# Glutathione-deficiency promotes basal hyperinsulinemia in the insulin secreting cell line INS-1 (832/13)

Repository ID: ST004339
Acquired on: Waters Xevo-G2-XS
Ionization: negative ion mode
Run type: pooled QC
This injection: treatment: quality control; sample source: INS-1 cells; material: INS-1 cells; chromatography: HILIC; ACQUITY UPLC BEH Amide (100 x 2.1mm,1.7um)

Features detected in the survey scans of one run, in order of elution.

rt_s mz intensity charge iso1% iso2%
262 422.888 6.2e4 - - -
262 966.730 4.3e4 1 17 72
262 870.750 4.0e4 - - -
262 520.866 3.6e4 1 10 33
262 770.773 3.0e4 1 14 60
262 144.973 1.4e4 - - -
262 437.118 1.3e4 - - -
262 226.936 1.2e4 - - -
262 1052.691 7.3e3 - - -
262 1148.675 6.6e3 1 33 93
262 354.140 6.3e3 - - -
262 524.856 5.9e3 - - -
262 618.845 6.3e4 1 10 39
262 716.823 3.8e4 1 14 49
262 814.803 2.5e4 1 18 59
262 424.888 1.6e4 - - -
262 872.748 1.1e4 - - -
262 440.903 1.1e4 - - -
262 916.766 9.8e3 - - -
262 622.835 9.7e3 - - -
262 1050.695 9.6e3 - - -
262 720.812 9.4e3 - - -
262 1068.704 7.6e3 - - -
263 451.135 8.8e4 - - -
263 828.817 8.7e4 1 15 58
263 784.789 5.4e4 1 13 61
263 926.794 5.0e4 1 17 64
263 686.812 4.9e4 1 12 52
263 650.874 4.7e4 1 12 9
263 1078.725 3.7e4 1 21 84
263 1038.787 3.2e4 1 22 72
263 647.135 3.2e4 - - -
263 1024.772 2.9e4 1 23 79
263 748.852 2.9e4 1 17 12
263 549.138 2.7e4 - - -
263 552.895 2.6e4 - - -
263 1176.704 2.1e4 1 26 93
263 636.858 2.0e4 - - -
263 846.829 1.9e4 1 17 15
263 1122.750 1.8e4 1 27 82
263 912.780 1.6e4 1 20 68
263 1162.687 1.6e4 1 23 92
263 984.741 1.6e4 1 20 -
263 734.835 1.5e4 - - -
263 1010.756 1.3e4 1 22 69
263 832.813 1.2e4 - - -
263 1082.721 1.2e4 - - -
263 944.808 1.0e4 1 22 18
263 818.791 1.0e4 - - -
263 538.880 9.6e3 - - -
263 930.793 9.4e3 - - -
263 983.743 9.2e3 - - -
263 1108.735 7.7e3 1 28 86
263 1042.780 7.6e3 - - -
263 342.926 7.6e3 - - -
263 918.760 7.4e3 - - -
263 1112.720 7.1e3 - - -
263 702.814 6.9e3 - - -
263 1166.681 6.7e3 - - -
263 800.784 6.2e3 - - -
263 690.807 6.1e3 - - -
263 1140.758 5.8e3 - - -
263 1114.706 5.6e3 1 29 41
263 980.747 7.2e4 1 18 70
263 353.288 6.1e4 1 9 6
263 940.810 5.5e4 1 21 68
263 157.217 4.8e4 - - -
263 454.918 4.1e4 1 8 5
263 451.307 3.3e4 - - -
263 356.942 2.7e4 1 10 -
263 1064.709 2.5e4 1 21 84
263 59.014 2.5e4 - - -
263 886.764 1.7e4 1 18 22
263 1136.766 1.6e4 1 30 88
263 588.833 1.5e4 1 14 -
263 829.818 1.2e4 - - -
263 1014.742 8.8e3 - - -
263 1180.695 8.1e3 1 26 -
263 335.929 8.1e3 - - -
263 788.786 7.8e3 1 21 -
263 1028.770 7.5e3 - - -
263 1172.732 7.0e3 1 33 89
263 451.413 6.5e3 - - -
263 255.254 6.5e3 - - -
263 1016.735 6.1e3 - - -
263 820.784 6.0e3 - - -
263 1126.746 5.7e3 - - -
263 453.137 5.6e3 - - -
263 868.752 6.1e4 1 14 -
263 833.883 1.3e4 - - -
263 970.727 1.1e4 - - -
263 835.883 7.7e3 1 23 29
263 1074.755 7.5e3 1 32 84
263 976.780 6.2e3 - - -
263 931.861 6.0e3 - - -
263 871.754 6.0e3 - - -
263 1060.740 5.5e3 1 33 99
264 539.951 7.9e4 1 12 31
264 637.929 3.4e4 1 16 41
264 735.907 2.9e4 1 18 52
264 819.870 8.0e3 - - -
264 1158.722 5.5e3 1 37 105
264 441.975 9.4e4 1 10 22
264 343.998 2.4e4 1 10 19
264 525.934 2.3e4 1 13 36
264 427.957 2.3e4 - - -
264 721.890 1.5e4 - - -
264 623.911 1.4e4 - - -
264 723.890 6.7e3 - - -
264 625.912 6.5e3 - - -
264 329.982 5.5e3 - - -
264 429.958 5.4e3 - - -
265 434.947 8.1e3 - - -
265 251.071 1.3e4 - - -
266 141.016 9.0e3 - - -
266 299.136 7.9e3 1 17 -
267 317.096 8.6e4 - - -
267 168.032 5.4e3 - - -
267 317.093 8.0e4 1 12 -
267 232.004 6.9e4 1 6 10
268 319.080 1.3e4 1 18 9
268 216.031 8.4e3 - - -
268 212.223 1.3e4 - - -
270 248.993 1.5e4 - - -
270 181.994 1.2e4 1 9 10
270 139.983 1.1e4 - - -
270 221.976 6.1e3 - - -
270 302.037 1.6e4 1 29 12
271 201.025 2.8e4 - - -
272 190.036 8.1e3 - - -
272 262.094 5.5e3 - - -
273 255.232 6.9e3 1 14 -
274 383.067 1.3e4 1 24 -
274 323.042 5.6e3 - - -
274 307.084 2.7e4 - - -
274 281.106 2.4e4 1 15 -
274 277.073 1.3e4 - - -
274 251.097 1.2e4 - - -
274 248.973 9.7e3 - - -
274 181.070 7.6e3 - - -
274 306.088 6.8e3 - - -
275 215.033 5.2e4 1 7 27
275 214.071 1.6e4 - - -
275 328.046 8.8e3 - - -
275 349.094 7.2e3 - - -
275 370.126 6.8e3 - - -
275 375.142 5.8e3 - - -
276 271.003 9.4e4 1 5 -
276 164.071 3.5e4 1 10 -
276 460.141 9.1e3 1 27 -
276 531.179 8.1e3 1 29 15
276 558.178 6.7e3 1 34 -
276 629.217 6.2e3 1 31 14
276 487.141 6.2e3 1 29 -
276 326.124 2.1e4 1 20 -
276 236.092 1.4e4 - - -
276 237.093 5.9e3 - - -
276 396.006 1.7e4 - - -
276 514.173 1.2e4 1 25 17
276 496.159 5.7e3 1 24 -
277 249.022 2.4e4 - - -
277 309.111 1.3e4 1 14 -
277 596.941 6.6e3 1 14 32
277 286.061 1.7e4 - - -
277 211.129 6.4e3 - - -
277 596.948 5.8e3 - - -
277 166.017 5.7e3 - - -
277 125.008 8.0e4 - - -
277 124.263 5.7e4 - - -
277 124.745 2.4e4 - - -
277 775.890 1.5e4 1 20 59
277 489.093 1.1e4 1 30 22
277 938.863 7.8e3 - - -
278 612.919 3.3e4 - - -
278 287.288 1.8e4 - - -
278 489.098 1.6e4 1 19 14
278 614.916 1.1e4 1 18 16
278 106.979 1.0e4 - - -
278 449.947 1.0e4 - - -
278 290.973 5.7e3 - - -
278 287.979 4.8e4 - - -
278 307.085 3.9e4 - - -
278 328.105 1.3e4 - - -
278 349.094 1.1e4 1 15 -
278 547.923 1.1e4 - - -
278 306.087 8.9e3 - - -
278 401.071 7.6e3 - - -
278 323.045 4.9e4 - - -
278 311.014 2.1e4 - - -
278 443.121 1.3e4 - - -
278 468.914 6.2e3 - - -
279 263.060 2.5e4 - - -
279 417.937 1.9e4 1 9 24
279 207.967 1.4e4 - - -
279 482.930 1.2e4 1 15 30
279 113.023 1.1e4 - - -
279 515.914 9.8e3 - - -
279 161.044 8.7e3 - - -
279 403.922 8.3e3 - - -
279 580.909 6.9e3 - - -
279 221.985 4.4e4 - - -
279 254.967 1.6e4 - - -
279 539.990 7.9e3 1 28 -
279 226.048 7.0e3 - - -
279 501.896 5.4e3 - - -
279 303.079 2.6e4 1 10 14
279 352.943 2.5e4 1 8 21
279 280.043 2.2e4 - - -
279 474.997 1.4e4 - - -
279 142.973 1.3e4 - - -
279 251.104 1.2e4 - - -
279 338.928 1.1e4 - - -
279 450.920 1.0e4 - - -
279 285.120 8.7e3 - - -
279 460.981 7.8e3 - - -
279 687.089 7.4e3 1 36 37
279 202.027 7.3e3 - - -
279 572.968 7.2e3 1 17 36
280 581.177 9.3e4 1 18 20
280 200.033 8.2e4 - - -
280 524.118 6.9e4 1 16 22
280 510.099 4.2e4 1 17 21
280 679.154 3.0e4 1 22 28
280 426.140 2.6e4 1 15 -
280 467.060 2.5e4 1 14 21
280 410.001 2.4e4 1 10 20
280 589.112 2.2e4 1 24 28
280 736.211 2.0e4 - - -
280 453.043 2.0e4 1 14 -
280 532.053 1.8e4 1 21 29
280 665.136 1.5e4 - - -
280 622.094 1.5e4 1 21 33
280 198.074 1.5e4 - - -
280 608.078 1.4e4 - - -
280 507.977 1.1e4 1 17 32
280 565.038 1.1e4 - - -
280 518.037 1.0e4 1 22 30
280 395.986 9.8e3 - - -
280 369.085 9.7e3 1 15 -
280 312.024 9.0e3 - - -
280 551.020 8.7e3 - - -
280 630.032 6.7e3 - - -
280 744.149 6.2e3 1 41 44
280 493.962 6.0e3 - - -
280 572.976 5.7e3 1 22 46
280 777.127 5.7e3 - - -
280 276.123 3.1e4 - - -
280 565.199 8.9e3 - - -
280 508.145 6.8e3 - - -
280 184.058 6.0e3 - - -
280 255.133 8.1e4 1 12 -
280 116.318 2.2e4 - - -
280 121.088 1.5e4 - - -
280 471.032 1.2e4 1 17 28
280 588.109 1.1e4 - - -
280 528.092 8.8e3 - - -
280 372.200 5.4e3 1 30 -
280 490.135 1.7e4 1 19 15
280 315.999 1.2e4 1 14 15
280 433.078 1.2e4 - - -
280 588.116 1.1e4 - - -
280 373.055 1.0e4 1 16 14
280 413.975 7.8e3 - - -
280 376.131 7.5e3 - - -
280 531.054 5.8e3 - - -
280 419.062 5.8e3 - - -
281 264.027 6.8e4 1 9 7
281 323.044 4.2e4 1 15 6
281 296.136 3.1e4 1 12 4
281 319.126 1.3e4 1 17 7
281 305.034 1.1e4 - - -
281 365.054 3.5e4 - - -
281 293.033 2.8e4 1 17 -
281 656.082 8.4e3 - - -
281 163.039 6.8e4 - - -
281 180.311 5.8e4 - - -
281 421.079 1.9e4 1 18 10
281 189.096 1.4e4 - - -
282 399.297 5.0e4 1 9 -
282 119.048 2.7e4 - - -
282 399.460 1.3e4 - - -
282 408.125 1.1e4 - - -
282 254.000 8.2e3 - - -
282 93.033 7.9e3 1 9 -
282 188.092 7.1e3 - - -
282 440.126 3.3e4 1 19 15
282 262.068 9.0e3 - - -
282 281.106 1.3e4 - - -
282 327.063 5.8e3 - - -
283 203.082 6.5e3 - - -
283 303.109 2.3e4 - - -
283 385.066 7.9e3 1 34 10
283 384.068 3.2e4 - - -
283 424.151 6.4e3 1 22 -
284 120.047 1.7e4 - - -
284 187.040 5.7e3 - - -
284 196.061 2.2e4 1 12 -
284 255.232 6.4e3 - - -
284 289.075 5.6e3 - - -
284 268.092 3.7e4 1 12 -
285 313.119 1.3e4 1 20 -
285 276.076 6.9e3 - - -
285 225.055 1.7e4 - - -
286 215.033 7.8e4 1 6 27
286 367.456 4.8e4 - - -
286 349.094 2.4e4 - - -
286 368.308 1.2e4 - - -
286 302.039 9.9e3 - - -
286 545.152 8.4e3 1 26 20
286 368.465 8.3e3 - - -
286 348.097 6.1e3 - - -
286 277.073 3.3e4 - - -
286 186.092 1.7e4 - - -
286 144.081 1.6e4 1 11 -
286 408.126 8.1e3 1 32 -
286 529.177 7.6e3 1 25 -
286 185.020 5.9e3 - - -
286 247.061 6.6e3 - - -
287 331.092 2.8e4 1 15 -
287 493.121 1.5e4 - - -
287 347.066 1.5e4 - - -
287 291.005 6.5e3 - - -
287 470.108 6.1e3 1 24 -
287 477.148 3.0e4 1 21 6
287 331.088 2.4e4 1 17 -
287 306.087 2.1e4 - - -
287 454.133 9.6e3 1 26 13
287 357.105 7.1e3 - - -
288 365.133 9.1e3 - - -
288 383.066 6.3e4 - - -
288 401.075 1.9e4 1 20 9
288 372.121 1.2e4 - - -
288 128.785 4.4e4 - - -
288 408.089 1.4e4 1 26 17
288 446.056 9.8e3 1 19 13
288 462.029 5.8e3 - - -
288 130.245 5.7e3 - - -
288 317.042 5.4e3 1 24 -
289 430.084 1.5e4 - - -
289 279.362 1.4e4 - - -
289 133.051 1.3e4 - - -
289 597.081 7.3e3 1 23 15
289 613.056 6.9e3 1 23 -
289 317.045 6.1e3 1 21 -
289 210.037 1.3e4 - - -
289 275.032 8.0e3 - - -
290 146.045 1.8e4 1 7 -
290 297.070 2.8e4 - - -
290 248.973 8.9e3 - - -
290 491.168 5.9e3 1 34 -
291 114.055 2.8e4 1 5 -
291 214.071 1.4e4 - - -
291 141.016 1.1e4 - - -
291 353.131 1.1e4 - - -
291 464.169 8.4e3 1 25 -
291 404.090 5.4e4 1 13 -
291 443.164 1.3e4 1 21 10
291 130.086 3.2e4 1 6 -
291 384.086 1.4e4 - - -
291 292.140 9.1e3 1 13 -
291 202.108 7.5e3 - - -
291 1049.284 1.1e4 1 41 44
291 573.224 7.5e3 - - -
291 490.183 6.5e3 - - -
291 671.263 6.2e3 1 41 -
291 600.226 5.4e3 - - -
292 564.223 3.0e4 1 20 8
292 335.068 2.9e4 1 13 11
292 735.259 2.3e4 1 40 33
292 1033.311 2.2e4 1 33 31
292 603.232 1.7e4 1 26 11
292 541.208 1.4e4 - - -
292 305.078 1.3e4 1 10 -
292 527.159 8.7e3 1 28 -
292 767.212 7.1e3 - - -
292 526.215 5.6e3 - - -
292 321.055 5.5e3 - - -
292 773.227 2.9e4 1 25 23
292 789.202 6.8e3 1 31 33
292 588.207 6.1e3 1 36 -
293 515.143 4.9e4 1 16 6
293 513.374 1.0e4 - - -
294 475.411 5.5e4 1 7 -
294 242.627 3.5e4 - - -
294 475.587 1.9e4 1 12 -
294 475.693 9.9e3 - - -
294 191.049 5.4e3 - - -
294 239.378 9.5e4 - - -
294 207.079 5.4e4 1 8 5
294 193.064 4.4e4 1 8 5
294 235.077 4.0e4 - - -
294 242.828 3.9e4 - - -
294 244.759 2.0e4 - - -
294 244.621 1.3e4 - - -
294 106.980 7.9e3 1 6 -
294 177.032 6.9e3 - - -
294 241.961 9.6e4 - - -
295 181.995 4.7e4 1 5 8
295 79.956 3.3e4 - - -
296 335.068 2.0e4 - - -
